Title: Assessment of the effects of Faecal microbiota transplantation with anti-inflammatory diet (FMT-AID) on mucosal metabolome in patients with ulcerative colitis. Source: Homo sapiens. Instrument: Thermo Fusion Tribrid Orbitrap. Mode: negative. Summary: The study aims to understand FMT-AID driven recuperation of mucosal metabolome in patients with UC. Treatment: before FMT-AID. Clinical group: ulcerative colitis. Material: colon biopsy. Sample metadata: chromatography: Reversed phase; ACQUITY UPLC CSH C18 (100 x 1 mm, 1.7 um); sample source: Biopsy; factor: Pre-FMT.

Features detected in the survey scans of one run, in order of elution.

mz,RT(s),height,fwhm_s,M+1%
567.2401,664,2.1e4,11,-
603.4575,664,2.1e4,21,-
457.3173,664,1.1e4,11,-
667.4433,664,9.9e3,14,-
257.2124,666,6.9e4,11,-
530.3021,666,6.4e4,7,-
626.2771,666,3.4e4,7,-
325.2384,666,2.3e4,7,-
187.9418,666,1.9e4,89,-
150.0018,666,1.4e4,66,-
833.6119,666,1.1e4,16,-
159.0298,666,9.8e3,25,-
468.1824,668,5.3e4,9,-
590.3466,668,4.2e4,9,-
422.2680,668,2.7e4,9,-
379.1798,668,1.2e4,9,-
193.0506,668,1.0e4,41,-
269.1313,668,8.5e3,11,-
902.5904,669,4.8e4,7,53
552.2040,669,2.8e4,7,-
313.2751,669,1.7e4,9,-
513.3230,671,5.9e4,11,-
431.1744,671,1.3e4,9,-
411.2070,671,1.0e4,7,-
200.0928,671,8.9e3,16,-
509.2878,673,8.7e4,109,31
309.1747,673,7.7e4,118,-
275.1689,673,6.4e4,110,-
691.3987,673,5.6e4,9,-
493.2931,673,3.7e4,105,-
429.1797,673,3.3e4,14,-
321.2110,673,1.7e4,114,-
439.3219,673,1.6e4,9,-
311.1795,673,1.5e4,66,-
135.0297,673,1.2e4,59,-
325.2750,673,1.2e4,12,-
285.2437,673,1.2e4,14,-
116.9146,673,1.0e4,18,-
156.9964,673,9.6e3,16,-
172.9914,673,9.5e3,18,-
171.0121,673,9.2e3,11,-
439.2467,675,8.3e4,105,-
681.2967,675,6.7e4,9,-
483.2729,675,6.6e4,116,-
478.3297,675,5.5e4,9,-
451.2831,675,5.4e4,100,-
602.4543,675,5.1e4,20,-
492.3461,675,4.7e4,12,-
469.2566,675,4.2e4,114,-
494.3619,675,4.0e4,16,34
327.1915,675,3.8e4,118,-
353.2006,675,3.6e4,119,-
299.2018,675,3.4e4,7,-
541.3208,675,3.3e4,45,-
440.2235,675,2.6e4,18,-
353.2158,675,2.5e4,66,-
283.1375,675,1.8e4,123,-
465.2619,675,1.7e4,68,-
400.2527,675,1.5e4,12,-
381.2319,675,1.3e4,82,-
769.5033,675,1.1e4,37,-
423.3480,675,1.0e4,12,-
634.3342,676,5.9e4,9,22
433.2725,676,4.8e4,94,21
337.2057,676,3.0e4,110,-
342.2650,676,2.5e4,7,-
435.2881,676,1.8e4,103,-
397.2267,676,1.6e4,125,-
508.2759,676,1.5e4,50,-
109.0293,676,1.4e4,34,-
210.0982,676,1.3e4,59,-
194.0459,676,1.2e4,52,-
448.2554,676,1.2e4,34,-
381.2470,676,1.1e4,39,-
731.4049,678,6.0e4,9,44
77.2697,678,4.0e4,7,-
478.3132,678,4.0e4,5,-
556.3177,678,2.0e4,7,-
448.2834,678,1.7e4,7,-
771.5197,678,9.8e3,27,-
299.0311,680,7.5e4,11,-
421.2269,680,1.7e4,71,-
119.5731,680,1.6e4,7,-
431.1896,682,6.5e4,11,-
361.2153,682,5.5e4,11,-
146.9232,682,5.1e4,27,-
578.2194,682,4.3e4,9,-
608.2522,682,3.3e4,9,-
614.2690,682,3.0e4,9,-
415.2256,682,1.7e4,125,-
555.2999,682,1.2e4,39,-
811.5333,684,1.6e4,102,-
136.8915,684,1.2e4,21,-
616.3624,685,3.1e4,7,-
249.1531,685,2.1e4,50,-
479.1947,685,1.9e4,9,-
523.3469,685,1.3e4,61,-
239.1290,685,1.2e4,25,-
83.9307,685,1.1e4,21,-
167.0349,685,8.9e3,12,-
524.3359,687,8.4e4,9,-
624.3522,687,4.1e4,12,26
344.2808,687,3.3e4,7,-
90.9943,687,3.1e4,46,-
312.2546,687,1.7e4,7,-
540.3450,687,1.5e4,36,-
434.3044,687,1.1e4,7,-
554.3465,689,9.3e4,12,26
327.1270,689,7.5e4,9,-
536.2088,689,6.2e4,9,-
566.2416,689,4.2e4,11,-
572.2584,689,3.9e4,9,-
414.1355,689,3.4e4,9,-
804.4159,689,2.5e4,7,-
447.2964,689,2.4e4,7,-
356.1299,689,2.4e4,9,-
486.2991,689,2.0e4,7,-
327.2907,689,1.9e4,9,-
682.5917,689,1.4e4,21,-
325.2749,689,1.4e4,7,-
438.2715,689,9.0e3,16,-
409.2726,691,7.5e4,11,22
468.3097,691,6.9e4,9,24
478.3303,691,5.7e4,14,28
436.3044,691,3.3e4,7,-
401.1426,691,2.6e4,7,-
227.2017,691,2.5e4,9,-
400.3432,691,1.9e4,9,-
431.1756,691,1.8e4,7,-
375.1324,691,1.8e4,7,-
390.3146,691,1.6e4,7,-
369.2048,691,1.3e4,7,-
634.2290,691,1.3e4,7,-
232.9319,691,1.0e4,28,-
592.3624,692,8.7e4,11,30
516.3460,692,4.0e4,14,37
534.2813,692,1.6e4,7,-
449.1486,692,1.4e4,7,-
812.5463,692,1.3e4,59,-
467.2483,692,1.2e4,39,-
200.0928,692,1.1e4,18,-
325.1754,692,1.0e4,20,-
146.9232,694,9.0e4,12,-
412.1926,694,2.9e4,12,-
309.1532,694,2.0e4,127,-
596.3935,694,1.8e4,11,-
359.2957,694,1.7e4,14,-
277.2174,694,1.4e4,7,-
436.2555,694,1.2e4,30,-
761.5177,694,1.2e4,23,-
68.9956,694,9.3e3,12,-
193.0870,694,9.2e3,11,-
523.3102,694,9.1e3,25,-
140.0352,694,8.9e3,32,-
100.9258,696,2.0e4,107,-
835.5348,696,1.1e4,27,-
496.2678,696,1.1e4,23,-
834.5294,696,1.0e4,25,-
299.1603,696,8.9e3,28,-
299.1490,698,3.9e4,123,-
693.6237,698,1.1e4,30,-
380.1596,698,1.0e4,18,-
311.1581,698,9.5e3,18,-
571.2891,700,6.7e4,71,-
407.1876,700,3.8e4,30,-
605.4426,700,3.3e4,20,46
855.5963,700,2.2e4,98,-
421.3091,700,2.1e4,21,-
417.2414,700,2.1e4,109,-
462.2690,700,1.9e4,37,-
530.3251,700,1.8e4,14,-
483.3057,700,1.8e4,107,-
833.6124,700,1.6e4,25,-
766.5404,700,1.3e4,14,-
701.5134,700,1.3e4,53,-
555.3365,700,1.2e4,36,-
836.5451,700,1.2e4,36,-
861.5511,700,1.1e4,25,-
657.3321,700,1.1e4,32,-
454.2354,700,1.1e4,39,-
178.9773,700,9.9e3,9,-
447.1345,701,9.3e4,116,22
568.3623,701,9.0e4,11,27
429.2859,701,8.8e4,12,28
393.1719,701,5.9e4,41,-
443.2477,701,5.3e4,12,-
365.1405,701,2.5e4,34,-
489.2531,701,2.2e4,11,-
370.2965,701,2.0e4,9,-
155.0016,701,1.9e4,135,-
598.2742,701,1.6e4,9,-
737.3942,701,1.6e4,12,-
496.2829,701,1.5e4,30,-
101.9413,701,1.5e4,23,-
310.1780,701,1.4e4,84,-
312.9730,701,1.4e4,41,-
498.2984,701,1.3e4,27,-
580.3619,701,1.3e4,9,-
521.2589,701,1.2e4,34,-
479.2845,701,1.1e4,12,-
